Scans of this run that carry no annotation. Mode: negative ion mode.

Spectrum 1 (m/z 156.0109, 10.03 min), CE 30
# Peak m/z	Rel. Int.
156.011	999
92.049	427
79.980	29
78.972	17

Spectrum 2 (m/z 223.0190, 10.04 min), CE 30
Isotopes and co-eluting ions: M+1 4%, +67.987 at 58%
# Peak m/z	Rel. Int.
141.015	999
99.005	44

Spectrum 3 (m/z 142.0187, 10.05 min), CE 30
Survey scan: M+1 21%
# Peak m/z	Rel. Int.
92.541	999

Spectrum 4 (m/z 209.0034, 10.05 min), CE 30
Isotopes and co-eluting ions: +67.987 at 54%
# Peak m/z	Rel. Int.
127.000	999
141.015	199
76.968	99
166.982	55
127.037	32

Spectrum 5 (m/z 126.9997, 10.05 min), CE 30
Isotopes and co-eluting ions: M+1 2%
# Peak m/z	Rel. Int.
81.029	999
87.286	965

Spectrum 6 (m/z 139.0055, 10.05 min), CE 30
# Peak m/z	Rel. Int.
96.959	999
139.005	251

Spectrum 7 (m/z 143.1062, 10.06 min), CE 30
# Peak m/z	Rel. Int.
143.106	999
104.750	182
107.513	172
84.669	170

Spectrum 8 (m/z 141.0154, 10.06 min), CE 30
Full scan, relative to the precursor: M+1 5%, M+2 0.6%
# Peak m/z	Rel. Int.
123.341	999
73.442	987
94.272	975
111.911	905
133.748	905

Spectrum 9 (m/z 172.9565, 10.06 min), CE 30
# Peak m/z	Rel. Int.
154.946	999
172.957	215

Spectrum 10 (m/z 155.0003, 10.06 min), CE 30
# Peak m/z	Rel. Int.
72.992	999
73.028	123
118.983	57
94.979	54
100.110	54

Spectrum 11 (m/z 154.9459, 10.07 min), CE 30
# Peak m/z	Rel. Int.
154.946	999
72.992	178
73.028	25
124.143	13

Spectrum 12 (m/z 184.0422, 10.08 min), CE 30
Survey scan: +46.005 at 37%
# Peak m/z	Rel. Int.
184.042	999
166.031	96
76.968	53
94.979	37
182.027	15
109.904	9
146.027	8

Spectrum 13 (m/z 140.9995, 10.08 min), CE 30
# Peak m/z	Rel. Int.
81.661	999
106.343	940

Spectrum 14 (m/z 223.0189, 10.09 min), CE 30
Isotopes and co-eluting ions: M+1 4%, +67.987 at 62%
# Peak m/z	Rel. Int.
141.015	999
99.005	55
141.051	33

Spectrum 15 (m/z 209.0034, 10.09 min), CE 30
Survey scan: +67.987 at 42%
# Peak m/z	Rel. Int.
127.000	999
141.016	195
197.961	126
191.055	90
76.969	47
84.989	46
166.983	42

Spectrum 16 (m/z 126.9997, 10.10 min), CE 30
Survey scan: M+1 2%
# Peak m/z	Rel. Int.
110.166	999
110.563	958
73.121	921
90.698	862
91.942	836

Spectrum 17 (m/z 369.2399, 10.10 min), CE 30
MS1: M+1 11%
# Peak m/z	Rel. Int.
203.044	999
326.701	981
253.702	934
104.358	799

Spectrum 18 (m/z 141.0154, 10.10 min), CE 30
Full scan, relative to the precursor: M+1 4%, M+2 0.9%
# Peak m/z	Rel. Int.
136.051	999
85.448	916
122.047	878
82.496	801

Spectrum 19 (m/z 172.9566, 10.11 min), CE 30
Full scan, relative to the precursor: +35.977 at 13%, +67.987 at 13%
# Peak m/z	Rel. Int.
154.946	999
172.957	218

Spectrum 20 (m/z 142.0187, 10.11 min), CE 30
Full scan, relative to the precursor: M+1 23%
# Peak m/z	Rel. Int.
87.191	999
82.946	947
80.942	908
108.194	877

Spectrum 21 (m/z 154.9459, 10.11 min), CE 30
# Peak m/z	Rel. Int.
154.946	999
72.992	175
73.028	49
111.059	11

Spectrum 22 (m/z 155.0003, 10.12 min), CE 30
# Peak m/z	Rel. Int.
72.992	999
73.028	144
95.050	63

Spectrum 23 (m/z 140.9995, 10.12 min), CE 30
# Peak m/z	Rel. Int.
120.257	999
82.296	980

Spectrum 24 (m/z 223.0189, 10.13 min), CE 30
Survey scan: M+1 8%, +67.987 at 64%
# Peak m/z	Rel. Int.
141.015	999
99.005	36

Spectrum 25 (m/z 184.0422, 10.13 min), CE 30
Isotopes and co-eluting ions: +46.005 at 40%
# Peak m/z	Rel. Int.
184.042	999
166.032	89
76.969	61
94.979	43
182.026	10
170.099	7

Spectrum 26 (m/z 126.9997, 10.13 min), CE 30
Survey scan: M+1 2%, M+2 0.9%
# Peak m/z	Rel. Int.
77.573	999
100.178	958
88.957	885

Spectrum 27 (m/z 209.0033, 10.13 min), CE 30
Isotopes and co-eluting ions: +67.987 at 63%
# Peak m/z	Rel. Int.
127.000	999
141.015	251
166.982	94
191.055	39
84.989	35
76.968	34

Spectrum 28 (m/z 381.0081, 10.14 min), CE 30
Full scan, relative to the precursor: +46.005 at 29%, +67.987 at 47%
# Peak m/z	Rel. Int.
217.002	999
174.992	129
217.040	88

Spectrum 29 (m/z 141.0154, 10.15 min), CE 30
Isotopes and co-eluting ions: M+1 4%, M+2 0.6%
# Peak m/z	Rel. Int.
75.437	999

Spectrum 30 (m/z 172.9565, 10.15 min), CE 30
# Peak m/z	Rel. Int.
154.946	999
172.956	208

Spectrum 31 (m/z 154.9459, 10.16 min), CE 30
# Peak m/z	Rel. Int.
154.946	999
72.992	190
73.028	16
100.735	14
118.567	11

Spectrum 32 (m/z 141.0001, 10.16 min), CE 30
# Peak m/z	Rel. Int.
136.811	999
74.442	890
97.885	889
78.445	804

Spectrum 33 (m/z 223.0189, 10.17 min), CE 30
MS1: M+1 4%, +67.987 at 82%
# Peak m/z	Rel. Int.
141.015	999
99.005	42
141.050	38

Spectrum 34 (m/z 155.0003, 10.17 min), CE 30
# Peak m/z	Rel. Int.
72.992	999
73.028	105
76.107	76

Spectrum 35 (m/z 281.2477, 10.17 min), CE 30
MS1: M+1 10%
# Peak m/z	Rel. Int.
281.248	999
116.971	94

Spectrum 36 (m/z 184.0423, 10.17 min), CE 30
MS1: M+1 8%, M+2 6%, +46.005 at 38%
# Peak m/z	Rel. Int.
184.042	999
166.031	98
94.979	56
76.968	51
182.026	18
166.086	12
87.007	8
74.079	7

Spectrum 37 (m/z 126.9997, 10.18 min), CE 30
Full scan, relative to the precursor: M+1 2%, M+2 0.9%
# Peak m/z	Rel. Int.
84.989	999
79.037	935

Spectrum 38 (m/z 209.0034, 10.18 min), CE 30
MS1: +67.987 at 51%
# Peak m/z	Rel. Int.
127.000	999
141.015	268
166.982	48
191.056	45
76.968	42
84.989	37
127.036	37

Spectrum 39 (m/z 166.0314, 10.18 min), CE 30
# Peak m/z	Rel. Int.
148.022	999
93.023	774
129.484	758
77.242	684

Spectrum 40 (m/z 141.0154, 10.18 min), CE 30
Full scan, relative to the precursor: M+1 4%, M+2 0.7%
# Peak m/z	Rel. Int.
100.209	999
70.331	806

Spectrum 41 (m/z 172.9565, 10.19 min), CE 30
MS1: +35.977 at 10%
# Peak m/z	Rel. Int.
154.946	999
172.957	207

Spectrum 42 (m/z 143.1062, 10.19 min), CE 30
# Peak m/z	Rel. Int.
143.106	999
111.739	154

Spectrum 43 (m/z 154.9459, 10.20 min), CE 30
# Peak m/z	Rel. Int.
154.946	999
72.992	164
73.028	13
145.507	12
89.210	12
114.650	11
149.707	11

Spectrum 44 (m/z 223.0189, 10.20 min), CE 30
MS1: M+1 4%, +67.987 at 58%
# Peak m/z	Rel. Int.
141.015	999
99.005	49

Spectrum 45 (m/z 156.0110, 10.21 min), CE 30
# Peak m/z	Rel. Int.
156.011	999
92.049	448
79.979	34

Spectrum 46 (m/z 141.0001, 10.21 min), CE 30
# Peak m/z	Rel. Int.
117.698	999
79.442	950
87.736	925
91.475	815

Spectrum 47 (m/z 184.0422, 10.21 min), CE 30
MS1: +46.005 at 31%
# Peak m/z	Rel. Int.
184.042	999
166.032	92
76.969	58
94.979	29
182.027	14
148.136	8
87.007	6

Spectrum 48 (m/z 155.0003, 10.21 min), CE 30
# Peak m/z	Rel. Int.
72.992	999
73.028	287
111.079	88
76.991	68

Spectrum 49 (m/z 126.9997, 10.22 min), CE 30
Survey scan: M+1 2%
# Peak m/z	Rel. Int.
70.455	999
70.732	918
82.632	791
77.947	682

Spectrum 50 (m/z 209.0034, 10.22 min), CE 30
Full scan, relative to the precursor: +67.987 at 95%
# Peak m/z	Rel. Int.
127.000	999
141.015	223
166.983	39
76.968	39
84.989	37
191.055	31

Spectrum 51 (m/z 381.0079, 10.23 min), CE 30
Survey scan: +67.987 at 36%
# Peak m/z	Rel. Int.
217.002	999
174.991	154
217.038	57

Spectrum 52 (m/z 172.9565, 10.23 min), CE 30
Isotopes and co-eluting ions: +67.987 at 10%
# Peak m/z	Rel. Int.
154.946	999
172.956	204

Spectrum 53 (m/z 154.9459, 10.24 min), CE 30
# Peak m/z	Rel. Int.
154.946	999
72.992	233
73.028	23
113.059	16
95.049	13
82.957	11

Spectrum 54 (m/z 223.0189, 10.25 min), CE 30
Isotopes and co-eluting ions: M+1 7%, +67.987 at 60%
# Peak m/z	Rel. Int.
141.015	999
99.005	55
141.053	31

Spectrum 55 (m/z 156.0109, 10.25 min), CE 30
# Peak m/z	Rel. Int.
156.011	999
92.049	473
79.979	32
78.972	18

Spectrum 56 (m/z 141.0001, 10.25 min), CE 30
# Peak m/z	Rel. Int.
80.420	999
129.340	869
127.688	808

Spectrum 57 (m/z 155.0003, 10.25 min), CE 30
# Peak m/z	Rel. Int.
72.992	999
73.028	84
124.852	58

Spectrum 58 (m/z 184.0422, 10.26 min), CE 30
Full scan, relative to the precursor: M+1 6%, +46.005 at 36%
# Peak m/z	Rel. Int.
184.042	999
166.031	108
76.969	63
94.979	43
182.026	25
78.984	10
84.032	7
127.878	6

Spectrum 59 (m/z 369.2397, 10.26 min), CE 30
# Peak m/z	Rel. Int.
250.385	999
122.202	944
71.629	920
258.245	920
358.892	895
123.295	888
75.253	836
85.140	826

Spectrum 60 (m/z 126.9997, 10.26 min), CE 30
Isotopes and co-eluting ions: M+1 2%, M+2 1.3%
# Peak m/z	Rel. Int.
126.903	999

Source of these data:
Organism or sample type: Homo sapiens
Mass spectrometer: Thermo Q Exactive Plus Orbitrap
Study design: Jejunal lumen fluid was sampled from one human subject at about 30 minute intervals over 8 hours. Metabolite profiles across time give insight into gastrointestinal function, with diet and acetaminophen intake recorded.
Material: jejunum lumen supernatant
Method: CSH, negative mode
Time: time point 14
Run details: factor: Time point 14
Dataset: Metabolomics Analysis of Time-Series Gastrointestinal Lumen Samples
